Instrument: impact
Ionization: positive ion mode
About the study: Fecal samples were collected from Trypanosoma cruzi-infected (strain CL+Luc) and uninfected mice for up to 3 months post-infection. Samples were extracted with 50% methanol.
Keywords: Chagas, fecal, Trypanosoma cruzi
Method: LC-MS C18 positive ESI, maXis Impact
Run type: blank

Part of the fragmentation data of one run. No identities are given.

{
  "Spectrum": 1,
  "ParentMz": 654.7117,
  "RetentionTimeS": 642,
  "mz": [158.9708,216.9273,226.9546,388.2444,389.2519,409.2743,475.3063,496.3321,533.3534,547.3738,651.4421,651.6991,651.9482,652.2006],
  "relInt": [2939,3501,3652,1697,1894,1909,1924,2910,1758,1817,3501,9999,8876,6376]
}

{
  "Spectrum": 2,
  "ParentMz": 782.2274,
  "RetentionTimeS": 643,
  "mz": [117.0964,175.1370,186.1290,389.2541,438.2909,447.2915,467.3105,496.3358,496.8369,525.3580,554.3727,621.4188,679.4619,737.5002],
  "relInt": [9999,5781,5527,6952,7519,9599,8832,8661,7265,6782,7978,8944,8178,8261]
}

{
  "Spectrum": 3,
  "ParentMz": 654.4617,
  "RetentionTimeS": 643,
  "mz": [117.0958,158.9681,216.9277,226.9556,359.2251,409.2739,431.2852,496.3316,496.8386,651.4598,651.7010,651.9480,652.1961,652.4464],
  "relInt": [2771,2401,2301,3025,1903,1903,3069,2741,2358,7231,9999,8363,4631,2912]
}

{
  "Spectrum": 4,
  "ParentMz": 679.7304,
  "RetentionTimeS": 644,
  "mz": [380.2456,438.2964,447.2926,467.3163,496.8361,525.3522,554.8795,583.3932,583.8997,677.4142,677.4574,677.7133,677.9623,678.2119],
  "relInt": [1248,941,1357,1144,1005,1174,852,837,901,4333,9452,9999,8290,4323]
}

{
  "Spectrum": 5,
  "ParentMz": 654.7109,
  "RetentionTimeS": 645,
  "mz": [158.9695,226.9554,409.2711,417.2729,438.2954,475.2988,504.3293,562.3828,651.4467,651.6945,651.9518,652.1945,652.4499,652.6949],
  "relInt": [1658,4470,2257,2071,2142,1828,2129,1786,6098,9999,7900,3171,4484,1800]
}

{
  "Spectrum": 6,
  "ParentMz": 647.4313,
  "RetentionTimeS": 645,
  "mz": [87.0504,90.9800,117.0954,175.1398,447.2922,496.3398,554.3779,644.4426,644.6911,644.9449,645.1960,645.4456,645.6923,647.4292],
  "relInt": [1871,860,827,1221,1077,814,807,3119,3119,2573,2705,1648,807,9999]
}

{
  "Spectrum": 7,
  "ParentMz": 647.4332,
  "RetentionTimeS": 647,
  "mz": [87.0494,117.0946,438.2924,496.3309,554.3748,583.3945,612.4150,644.4457,644.6892,644.9406,645.1840,645.4402,645.6904,647.4253],
  "relInt": [743,754,905,702,958,737,621,2697,4074,3632,1340,1620,650,9999]
}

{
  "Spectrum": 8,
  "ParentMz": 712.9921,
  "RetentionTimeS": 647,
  "mz": [117.0943,133.0906,158.9672,175.1374,216.9284,445.2954,505.3430,563.3592,709.4902,709.7418,709.9898,710.2444,710.4903,710.7363],
  "relInt": [3152,2385,2756,2363,3567,2734,2495,2407,5952,5927,9999,7309,3938,2734]
}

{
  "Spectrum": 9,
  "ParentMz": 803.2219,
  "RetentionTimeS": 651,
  "mz": [117.0966,186.1277,380.2500,409.2711,438.2931,447.2962,467.3115,467.8121,496.3328,525.3533,563.3776,737.5069,795.5370,803.2236],
  "relInt": [1152,1186,1503,1817,1719,971,1362,1068,1550,1628,1124,1055,1240,9999]
}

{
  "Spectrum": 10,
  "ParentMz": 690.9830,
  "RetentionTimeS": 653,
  "mz": [117.0965,226.9564,389.2567,438.2919,496.3332,667.4548,667.8011,687.9778,688.2184,688.4706,688.7209,688.9626,689.2195,689.4556],
  "relInt": [3984,4909,2510,2553,2187,2496,2832,3408,4375,7011,9999,5566,2876,4572]
}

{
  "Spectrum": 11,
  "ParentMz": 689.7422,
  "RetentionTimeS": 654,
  "mz": [117.0954,157.1261,186.1297,226.9556,409.2756,438.2994,525.3518,583.3964,667.4594,667.7892,686.1260,686.8058,687.9612,688.2222],
  "relInt": [5497,5248,5165,5607,5690,4254,4530,5220,4226,4668,4779,4668,9999,9533]
}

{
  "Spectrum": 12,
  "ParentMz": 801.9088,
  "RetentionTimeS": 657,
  "mz": [117.0969,380.2492,389.2550,409.2734,438.2963,447.2978,467.3164,525.3568,554.3763,563.3761,583.3966,621.4201,737.5037,795.5497],
  "relInt": [7450,5903,6020,7821,8388,7226,9999,8212,9374,7211,8256,5620,6928,7289]
}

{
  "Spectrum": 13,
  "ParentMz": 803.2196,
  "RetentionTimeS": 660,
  "mz": [175.1368,380.2508,409.2711,438.2892,447.2960,467.3097,496.3281,525.3508,525.8530,554.3715,583.3979,737.5029,795.5446,803.2228],
  "relInt": [863,897,1109,1196,897,1255,1837,1059,895,1293,939,892,958,9999]
}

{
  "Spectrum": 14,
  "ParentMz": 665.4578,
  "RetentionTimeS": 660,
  "mz": [87.0505,90.9813,117.0944,158.9672,203.1300,226.9572,439.2857,447.2961,467.3101,496.3314,525.3496,526.3437,554.3671,662.4007],
  "relInt": [7353,2279,2812,5522,2732,9999,2279,3696,3059,2649,2915,2218,2176,2341]
}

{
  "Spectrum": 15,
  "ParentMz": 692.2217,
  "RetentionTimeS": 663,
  "mz": [87.0503,216.9290,226.9561,380.2518,403.2517,431.2777,438.2913,467.8178,525.3478,554.3630,664.4365,688.7233,689.4429,692.2226],
  "relInt": [770,1759,1899,765,799,1110,1324,879,854,825,1089,1149,989,9999]
}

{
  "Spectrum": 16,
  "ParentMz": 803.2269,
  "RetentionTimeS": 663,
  "mz": [117.0965,226.9556,409.2697,438.2944,467.3108,467.8125,496.3315,496.8317,525.3539,554.3765,583.3992,737.5015,795.5424,803.2245],
  "relInt": [1245,1330,1128,1273,1509,952,1669,901,1578,1232,978,1027,939,9999]
}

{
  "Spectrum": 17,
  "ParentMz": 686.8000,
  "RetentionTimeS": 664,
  "mz": [81.0371,87.0492,99.0871,117.0962,158.9697,175.1367,203.1365,216.9286,380.7545,389.2520,447.2969,489.3255,496.3362,686.7959],
  "relInt": [990,2952,962,1709,785,2483,796,1604,863,979,1062,868,1139,9999]
}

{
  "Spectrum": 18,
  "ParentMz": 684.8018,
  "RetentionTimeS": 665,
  "mz": [81.0363,87.0484,117.0962,175.1375,203.1316,226.9523,261.1745,621.4180,671.1212,681.2154,681.4627,681.7149,681.9668,682.2089],
  "relInt": [1234,2563,2035,2268,1274,1979,1186,1226,1202,9999,7890,8700,3982,1594]
}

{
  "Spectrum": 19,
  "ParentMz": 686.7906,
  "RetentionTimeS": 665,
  "mz": [87.0502,117.0961,175.1369,200.1272,233.1797,380.2537,438.2880,467.3159,505.3378,641.9401,670.4626,671.1183,679.4617,686.7933],
  "relInt": [2057,1030,698,862,606,520,492,620,481,492,574,527,577,9999]
}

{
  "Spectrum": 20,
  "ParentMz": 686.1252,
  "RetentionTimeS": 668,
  "mz": [87.0501,117.0966,186.1326,200.1261,203.1334,216.9281,226.9563,233.1767,261.1757,341.1989,417.2492,670.4625,671.1207,686.1234],
  "relInt": [2451,1016,547,844,1400,837,622,618,802,672,989,590,618,9999]
}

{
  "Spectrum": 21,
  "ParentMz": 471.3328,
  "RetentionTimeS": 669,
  "mz": [135.0092,469.3966,471.3344],
  "relInt": [481,626,9999]
}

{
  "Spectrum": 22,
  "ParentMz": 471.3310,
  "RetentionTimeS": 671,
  "mz": [471.3317],
  "relInt": [9999]
}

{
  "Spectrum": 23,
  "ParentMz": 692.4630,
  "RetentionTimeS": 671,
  "mz": [115.0811,158.9686,175.1348,226.9553,389.2542,435.2641,496.3270,554.3782,583.4025,583.8920,621.4065,689.4397,690.4495,692.4685],
  "relInt": [796,856,1239,2422,806,811,880,1249,1060,861,970,1691,816,9999]
}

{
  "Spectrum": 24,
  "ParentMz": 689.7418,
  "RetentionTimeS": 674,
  "mz": [158.9697,175.1362,186.1266,216.9264,409.2699,438.2873,525.3484,686.1208,686.4539,686.7957,687.1310,687.4650,687.9679,688.2202],
  "relInt": [1239,1376,1251,1482,1307,1631,1725,4384,8437,9359,9999,5200,1376,1494]
}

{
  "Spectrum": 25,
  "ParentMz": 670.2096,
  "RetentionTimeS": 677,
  "mz": [87.0510,158.9678,226.9559,438.2930,496.3310,504.3379,525.8594,554.3793,646.4346,666.7050,666.7746,666.9536,667.1118,670.2099],
  "relInt": [1034,1124,2157,739,937,992,691,691,853,1382,1166,1058,2115,9999]
}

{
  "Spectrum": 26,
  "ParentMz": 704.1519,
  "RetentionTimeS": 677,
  "mz": [87.0501,117.0974,158.9696,175.1391,203.1330,226.9561,313.2060,380.2450,409.2697,467.3191,505.3493,525.3570,525.8529,583.3971],
  "relInt": [5307,3318,2717,1953,2189,9999,1825,1678,1708,1698,1747,2345,1659,1776]
}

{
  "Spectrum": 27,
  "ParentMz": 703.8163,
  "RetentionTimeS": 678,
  "mz": [87.0498,90.9818,117.0952,158.9698,175.1369,203.1316,215.1483,226.9532,261.1745,409.2667,467.3093,496.3383,554.3741,690.4647],
  "relInt": [6801,1433,2204,2148,2575,2214,1359,9999,1302,1488,1935,1526,1302,1562]
}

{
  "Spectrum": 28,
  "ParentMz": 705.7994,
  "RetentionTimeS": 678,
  "mz": [87.0504,117.0932,158.9689,203.1319,226.9558,641.4417,690.7990,692.2142,702.9747,703.2235,703.4736,703.7314,703.9844,705.8019],
  "relInt": [2949,813,615,1028,2690,642,779,659,2308,3008,2734,911,803,9999]
}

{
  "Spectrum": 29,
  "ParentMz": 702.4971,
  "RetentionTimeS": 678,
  "mz": [87.0491,117.0952,158.9689,175.1366,186.1284,203.1329,204.1373,226.9556,233.1773,362.9303,438.2879,554.3768,698.9474,699.4670],
  "relInt": [6122,3044,2033,3698,1819,3091,1878,9999,1808,2057,1866,1926,5126,3698]
}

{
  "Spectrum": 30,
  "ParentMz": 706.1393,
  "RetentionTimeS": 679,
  "mz": [87.0498,117.0963,203.1314,226.9557,467.3120,690.1306,692.2110,702.9732,703.2260,703.4720,703.7314,703.9756,704.4706,706.1403],
  "relInt": [3515,1288,755,2816,721,751,766,1441,2545,2503,1653,881,815,9999]
}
